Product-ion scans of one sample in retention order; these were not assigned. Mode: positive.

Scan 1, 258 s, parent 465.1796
strong (>30%): 387.1835 409.1155 433.1669
weak (<5%): 331.1212 377.1209 387.8533 447.2761

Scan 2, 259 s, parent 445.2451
strong (>30%): 427.2178 428.3038 429.1391
medium (5-30%): 123.0780 253.2760 255.0435 269.1444 271.2659 303.1288 313.3017 315.2997 329.2872 347.2415 357.3584 369.3185 371.2404 385.3122 399.2528 400.4276 401.3763 403.4618 409.3303 410.3478 436.8305
weak (<5%): 281.2868 367.2998 387.1953 417.2119

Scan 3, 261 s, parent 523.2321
strong (>30%): 465.1990
medium (5-30%): 265.1815 349.2569 393.2531 409.0789 435.2977 461.3605 463.2600 477.3378 487.2740 505.3664
weak (<5%): 223.1966 251.2055 279.1580 295.1694 307.1946 309.1683 323.1916 337.1581 351.1365 367.0872 385.2500 389.2597 423.2235 449.2793 453.2774 479.2269 488.3213

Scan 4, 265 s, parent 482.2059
strong (>30%): 465.2153
medium (5-30%): 463.4020 464.3907
weak (<5%): 237.1935 251.2522 279.1982 293.2794 295.1924 309.2334 337.2987 339.2995 351.2425 352.1509 365.2859 367.2632 393.1718 405.3065 407.2593 419.4074 421.3425 422.3052 423.2043 424.3518 436.3448 437.3003 446.3922 447.2251 466.0611

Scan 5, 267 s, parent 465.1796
strong (>30%): 387.1867 409.1147 433.1442
weak (<5%): 331.1446 369.2836 377.0990 433.8006

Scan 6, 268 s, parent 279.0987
strong (>30%): 261.1544
medium (5-30%): 123.1098 219.1370 221.2393 233.1202 237.2493 243.1672 251.2067
weak (<5%): 133.1004 137.1286 141.1776 149.1211 151.1137 165.1122 167.1250 169.1125 175.1807 177.1929 179.2230 187.2103 191.1432 201.1767 203.2016 205.1160 215.1869 217.2538 223.2660 235.1628

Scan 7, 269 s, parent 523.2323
strong (>30%): 465.1889
medium (5-30%): 463.3111 505.1191
weak (<5%): 245.2386 246.1022 263.2203 265.2333 279.1562 293.2198 309.1588 325.3491 335.1808 337.1402 365.1931 393.1125 393.8368 409.3555 420.3908 423.3876 434.4203 435.3925 460.3871 466.0984 488.5240 506.1205

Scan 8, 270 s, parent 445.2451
strong (>30%): 427.2599 428.2786
medium (5-30%): 123.0701 197.1641 255.1787 271.0746 283.2073 296.9133 312.9896 315.0253 317.2825 329.2177 333.1746 341.3005 371.2154 382.2307 385.0846 387.1350 399.2721 409.2376 410.2289 426.3268 429.0950 436.7469
weak (<5%): 237.0689 325.3334 357.2536 363.1732

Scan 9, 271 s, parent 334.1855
strong (>30%): 97.0568 101.0484 171.0833 316.2062 317.1926 334.1810
medium (5-30%): 99.1001 109.0931 111.1159 113.0334 115.0878 122.9812 125.0542 131.0701 141.0250 157.0786 166.8490 169.1063 204.1281 215.1359 256.9958 271.1235 274.2241 276.2941 288.2460 289.0404 298.2150 299.1208

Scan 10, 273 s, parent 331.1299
strong (>30%): 175.0399 231.0948 275.0938
medium (5-30%): 83.0701 181.1312 227.0692 313.2814
weak (<5%): 101.0943 203.1705 253.0734 271.1714 273.3191 301.1041 314.1734

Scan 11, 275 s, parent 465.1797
strong (>30%): 387.1646 433.1248
medium (5-30%): 409.1140
weak (<5%): 331.1128 369.2350 377.0796 447.2188

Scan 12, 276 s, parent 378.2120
strong (>30%): 97.1031 99.0738 101.0836 113.0447 115.1458 141.1215 157.1057 248.2009 318.1472 360.3232 361.3099
medium (5-30%): 85.1110 111.1374 137.1553 142.1853 158.9125 190.9466 195.1401 227.0300 231.0959 290.2611 311.2238 315.2868 320.2159 322.1473 327.2661 332.3632 336.3495

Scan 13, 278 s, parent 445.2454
strong (>30%): 427.3002 428.2997 429.1889 437.0326
medium (5-30%): 183.1108 197.1458 221.0944 253.2111 271.2248 275.2190 297.2922 305.3135 325.7742 327.1796 333.1199 347.2816 357.2521 363.3740 368.2406 385.2302 389.3208 396.3476 399.3233 400.0433 401.2954 403.4820 409.3743 426.4221

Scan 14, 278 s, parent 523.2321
strong (>30%): 97.0641 121.9593 123.0408 135.1038 163.1390 187.7734 223.0949 244.8565 244.8766 248.8308 357.2965 387.1918 465.1883

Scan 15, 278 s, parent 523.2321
strong (>30%): 465.2478 505.4000
medium (5-30%): 123.0684 251.1816 279.1140 291.2242 293.1763 295.2144 307.2461 311.3118 335.1196 336.9850 349.3856 351.1862 353.2274 365.2422 377.3154 393.2853 409.2986 419.2592 421.3691 423.3505 435.2787 463.3873 477.1103 479.2466 487.3475 506.5206

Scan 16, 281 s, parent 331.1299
strong (>30%): 175.0024 231.0910 275.0857
medium (5-30%): 83.0990 181.0742 227.0407 313.2216
weak (<5%): 101.0891 271.2331 285.2631 301.1970

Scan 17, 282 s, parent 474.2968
strong (>30%): 439.2110 457.2400
medium (5-30%): 123.1424 255.2202 344.2415 387.1901 397.2525 429.3136 455.4104 456.3266 465.7228
weak (<5%): 113.1230 139.1372 153.1266 155.1349 157.0976 169.1358 195.2059 227.1386 267.1263 269.1499 283.2717 301.2646 385.2393 399.0972 411.3287 415.4702 421.1714

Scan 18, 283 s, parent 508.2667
strong (>30%): 122.0529
medium (5-30%): 123.0501 157.1133 335.3020 378.3045 447.3592 448.2689 450.3746 472.4298 473.3362 489.3991 490.3548 491.3156
weak (<5%): 111.1365 141.1459 169.1331 215.1653 283.2274 307.2827 321.2151 362.4142 377.2414 420.3845 433.3802 445.4326 449.3396 457.3419 464.1904

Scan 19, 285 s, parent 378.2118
strong (>30%): 99.0763 113.0937 115.0912 141.1064 157.0660 248.2034 360.2965 361.2313
medium (5-30%): 95.1226 101.1101 109.1133 111.0956 121.0952 131.1390 137.1461 139.1440 142.0548 155.1000 171.1787 199.0628 226.9430 231.1347 290.1868 311.3170 316.3883 318.2682 342.2067 343.2315

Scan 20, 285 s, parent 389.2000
strong (>30%): 332.1334 333.1356 389.1969
weak (<5%): 175.0151 177.0195 231.0770 232.0814 233.0844 276.0683 277.0722 331.1298 371.2831

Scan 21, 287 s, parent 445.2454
strong (>30%): 409.2938 427.2702 428.3927 429.2251 436.7821
medium (5-30%): 195.1734 237.2556 253.2762 263.2356 267.3285 271.2783 303.3757 311.2053 313.2381 315.1268 327.3501 331.4014 341.1334 347.0940 367.2437 371.1682 381.4262 385.3433 387.2495 399.1855 400.2842 401.1960 403.1284

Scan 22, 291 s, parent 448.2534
strong (>30%): 318.1528 430.3175 431.2114
medium (5-30%): 97.0482 99.0585 101.0734 109.0369 111.0340 113.0427 115.0204 123.0896 125.0747 137.0396 141.1258 157.0583 169.1581 204.0728 353.1703 354.1631 371.0651 381.2374 388.1534 391.1016 392.1733 397.1188 403.2993 413.2080 429.3114

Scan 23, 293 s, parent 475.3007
strong (>30%): 459.2902
medium (5-30%): 113.0450 123.0718 157.0800 346.2256 399.1871 416.3426 441.2032 457.4436 458.5608
weak (<5%): 99.0828 111.1023 131.1193 139.0953 141.0697 151.0991 181.0890 232.1381 329.2067 401.1852 413.3065 415.4231 417.2894 419.3517 420.3459 423.2293 425.2859 431.3177

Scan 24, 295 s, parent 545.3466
strong (>30%): 527.3932 528.2726 545.3384
medium (5-30%): 123.1275 267.0471 355.1509 359.2969 369.1900 371.1879 385.1303 399.2175 413.2037 414.6675 415.3336 426.9348 440.9501 447.0848 455.2581 457.2771 469.2669 471.1905 485.2073 487.3205 499.3257 501.3185 510.2408 513.4382 526.7418

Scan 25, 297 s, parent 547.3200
strong (>30%): 417.1960 512.2956 528.6818 529.4043 530.3217
medium (5-30%): 123.0803 255.2265 275.2259 285.1913 327.0877 329.1618 343.3333 345.3020 359.1700 362.2327 388.9752 433.2718 443.4423 449.1205 459.3272 470.3328 487.3502 489.2811 501.4109 503.4229 511.2875 515.5166 538.7054

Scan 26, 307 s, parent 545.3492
strong (>30%): 485.1932 487.4085 510.4005 527.4161 528.3829
medium (5-30%): 181.2141 255.1025 297.2630 341.3611 343.3501 357.2441 387.2935 399.3352 415.1996 425.2347 441.2691 447.1916 448.2894 450.3247 457.2947 469.2866 471.2392 486.4371 489.2734 500.9999 509.4986 513.4813 526.4603

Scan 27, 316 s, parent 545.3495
strong (>30%): 536.2225
medium (5-30%): 415.2184 485.2496 526.7214 527.4187 528.3688 536.9236
weak (<5%): 209.0913 277.9370 285.1506 300.2581 311.2496 344.1435 366.4134 387.0103 388.4437 441.1942 457.5463 466.1395 469.4094 471.4721 487.3314 492.3971 499.3784 500.3754 507.4035 509.5371 510.4440

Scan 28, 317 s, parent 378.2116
strong (>30%): 97.1313 99.0084 101.1350 111.1077 113.0622 157.0412 248.1875 360.3298 361.2449
medium (5-30%): 121.1639 125.1149 139.1214 142.1511 155.1172 165.1940 171.1633 231.2399 262.2411 263.2433 289.3326 301.1490 318.3171 322.2742 327.2238 332.4055 336.2994 343.3044 359.2745

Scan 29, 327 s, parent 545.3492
strong (>30%): 270.2843 300.9326 355.3302 485.1552 527.3832 528.3447 536.5392
medium (5-30%): 237.8530 252.2459 269.2454 299.1813 325.2433 359.1256 361.1868 371.3832 372.2979 387.8534 389.1941 415.2739 427.2631 435.5253 457.0741 466.1039 509.5069 510.3505 513.4675 514.9598 535.7328

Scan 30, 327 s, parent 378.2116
strong (>30%): 97.1055 99.0982 113.1318 115.1278 123.0947 157.1108 360.1516 361.2510
medium (5-30%): 85.0949 131.1015 139.0732 141.1150 142.1788 151.0057 159.1267 161.1229 231.0720 248.1903 290.3276 295.2764 315.2113 318.3143 319.2326 321.1659 322.2690 342.3538 343.3578 363.2791

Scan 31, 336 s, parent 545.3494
strong (>30%): 272.2857 273.3318 485.3084 527.3456 528.3972
medium (5-30%): 156.9501 209.1972 239.8564 255.1889 297.1866 325.1566 327.0804 343.2712 369.7270 372.2801 373.4140 385.0591 415.2646 424.4511 443.4189 464.5525 483.3895 486.4081 487.3828 498.3446 501.3930 509.5244 543.7272

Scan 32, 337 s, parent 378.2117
strong (>30%): 99.0311 101.1073 115.1183 248.1552 360.2496 361.1465 378.2121
medium (5-30%): 95.1305 107.0824 111.1325 113.1142 123.0354 125.1252 132.1332 137.1292 141.0685 142.0254 157.0892 159.1687 171.1052 191.1996 290.2457 315.2952 318.2718 320.2736 321.0137 322.0936 343.0495

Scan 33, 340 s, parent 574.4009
strong (>30%): 539.3022 556.4911 557.3464
medium (5-30%): 137.1167 213.1338 283.1720 386.0690 401.3456 444.3676 486.4510 487.3718 497.2068 498.2155 499.2828 511.2976 514.2786 516.3367 521.2969 523.3456 538.2365 555.5471
weak (<5%): 169.1443 211.1638 239.2102 277.1136 346.2562 367.2412 500.3532

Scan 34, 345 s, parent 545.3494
strong (>30%): 450.9253 527.2733 528.2000
medium (5-30%): 244.2374 269.1392 273.2998 283.1610 311.0947 323.3591 327.1484 341.2096 343.2033 345.2268 401.4744 405.3876 415.2166 416.8197 419.4008 441.4608 443.3146 457.3985 471.3842 485.4167 487.3484 501.4180 510.4684 526.5670 536.6529

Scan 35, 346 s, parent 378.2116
strong (>30%): 97.0619 99.1033 248.0419 360.1673 361.2544
medium (5-30%): 93.1130 101.0667 111.1102 115.0722 123.0955 131.0413 137.0024 139.0915 141.1646 155.0453 157.1283 164.0854 171.1780 179.1944 195.1919 197.2043 220.2540 246.2190 290.3376 318.3290 320.2762 332.2527 343.2878

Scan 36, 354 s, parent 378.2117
strong (>30%): 97.0994 99.1261 113.1348 115.0851 157.1147 360.2949 361.2214
medium (5-30%): 101.1341 121.0905 123.0977 125.1310 137.0713 139.1711 141.1873 142.1180 153.0750 155.1927 171.1787 199.0753 231.1005 248.1322 289.2518 290.2823 318.3280 320.3304 322.2373 342.2693 343.2339

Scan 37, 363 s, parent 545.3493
strong (>30%): 527.4880 528.3553
medium (5-30%): 137.1415 181.1516 186.0357 197.1472 205.1992 209.1884 215.1125 247.2675 257.0456 265.0354 283.1727 284.3305 339.2544 341.2849 374.0847 384.2191 405.2740 447.4708 471.4105 483.3239 485.4619 487.5429 500.9324 509.4192 510.2497 526.4357

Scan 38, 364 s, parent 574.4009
strong (>30%): 539.3599 556.4551 557.3863 574.3958
medium (5-30%): 123.1664 139.1768 223.2396 237.1456 291.2930 309.2702 343.3083 383.0895 385.2043 443.3894 444.3648 451.5497 452.7322 487.3590 497.3389 513.5062 514.6171 516.4216 521.4164 523.5863 528.3013 529.3912 555.6603 565.4040

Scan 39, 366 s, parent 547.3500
strong (>30%): 487.3306 529.3867 530.4318
medium (5-30%): 123.0641 303.1512 363.1421 401.3116 417.2677 451.1302 452.3349 459.4565 470.2865 473.3085 474.9619 488.3486 489.2935 501.0705 503.5244 511.6935 512.3824 528.4939 538.3712
weak (<5%): 127.0614 191.1927 273.1858 333.2014 431.4016 445.2633

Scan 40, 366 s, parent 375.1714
strong (>30%): 263.0467 319.1092 375.1717

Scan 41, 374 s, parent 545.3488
strong (>30%): 527.4580 528.3571 545.3570
medium (5-30%): 269.1680 413.3115 415.2390 457.2814 485.3102 487.2258 501.3911 509.2520 510.3549 526.7258 536.8865
weak (<5%): 255.1758 261.2540 267.2990 285.1289 297.2990 327.2381 345.2740 372.2144 447.2707 451.3706 468.3839 469.4048 483.4100 499.4740

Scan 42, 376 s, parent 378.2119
strong (>30%): 97.0716 99.0404 115.0626 157.1196 360.2377 361.1368
medium (5-30%): 94.9961 101.0057 109.1134 111.0306 113.0885 123.1009 124.9833 131.1412 137.1010 141.0495 142.0659 155.1615 171.1382 231.1214 248.1183 290.2261 315.2243 317.9676 334.2814 336.1869 343.3065 369.3955

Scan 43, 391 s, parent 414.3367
strong (>30%): 396.3204 397.2483
medium (5-30%): 313.2348 339.3067 379.3288 395.2728

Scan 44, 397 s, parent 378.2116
strong (>30%): 97.0474 99.0515 113.0878 115.0903 123.0691 141.1682 157.0047 360.2726 361.1746
medium (5-30%): 84.9485 91.1065 93.1002 95.1112 101.0775 111.1275 125.0981 131.0710 139.0168 142.1640 153.1481 155.1839 159.1226 191.0892 231.1639 248.1828 290.3537 318.1742 343.2709

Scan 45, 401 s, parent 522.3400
strong (>30%): 184.0731 185.0768
medium (5-30%): 186.0774
weak (<5%): 104.1067 124.9995 339.2806 504.3326

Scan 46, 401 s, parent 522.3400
strong (>30%): 184.0682 185.0523 504.3662
medium (5-30%): 186.0730 503.4125
weak (<5%): 125.0018 502.4240 505.0700

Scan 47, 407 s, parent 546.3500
strong (>30%): 104.1067 184.0732 185.0768 546.3451
medium (5-30%): 105.1099 186.0777 528.3351
weak (<5%): 124.9997 167.9792 185.9897 215.9513 258.1102 485.2043 503.2181 507.6591 527.3322

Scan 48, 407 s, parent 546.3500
strong (>30%): 527.4039 528.3685
medium (5-30%): 184.0691 185.0644 529.3807
weak (<5%): 186.1720 485.3091 526.4518

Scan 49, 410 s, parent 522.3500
strong (>30%): 104.1068 184.0732 185.0769 522.3451
medium (5-30%): 105.1100 186.0776 504.3356
weak (<5%): 106.1104 258.1103 259.1127 339.2798 503.3329

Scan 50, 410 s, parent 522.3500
strong (>30%): 184.0745 503.3991 504.3292
medium (5-30%): 185.0687 502.5951
weak (<5%): 186.0613 504.9554

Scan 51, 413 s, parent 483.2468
strong (>30%): 184.0732 483.2480
medium (5-30%): 104.1067 146.9817 337.2734 464.3132
weak (<5%): 105.1100 124.9998 185.0768 258.1099 299.2578 359.2545 405.2400 439.2225 465.3170

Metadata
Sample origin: Homo sapiens
Mass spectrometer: LTQ Velos ETD
Preparation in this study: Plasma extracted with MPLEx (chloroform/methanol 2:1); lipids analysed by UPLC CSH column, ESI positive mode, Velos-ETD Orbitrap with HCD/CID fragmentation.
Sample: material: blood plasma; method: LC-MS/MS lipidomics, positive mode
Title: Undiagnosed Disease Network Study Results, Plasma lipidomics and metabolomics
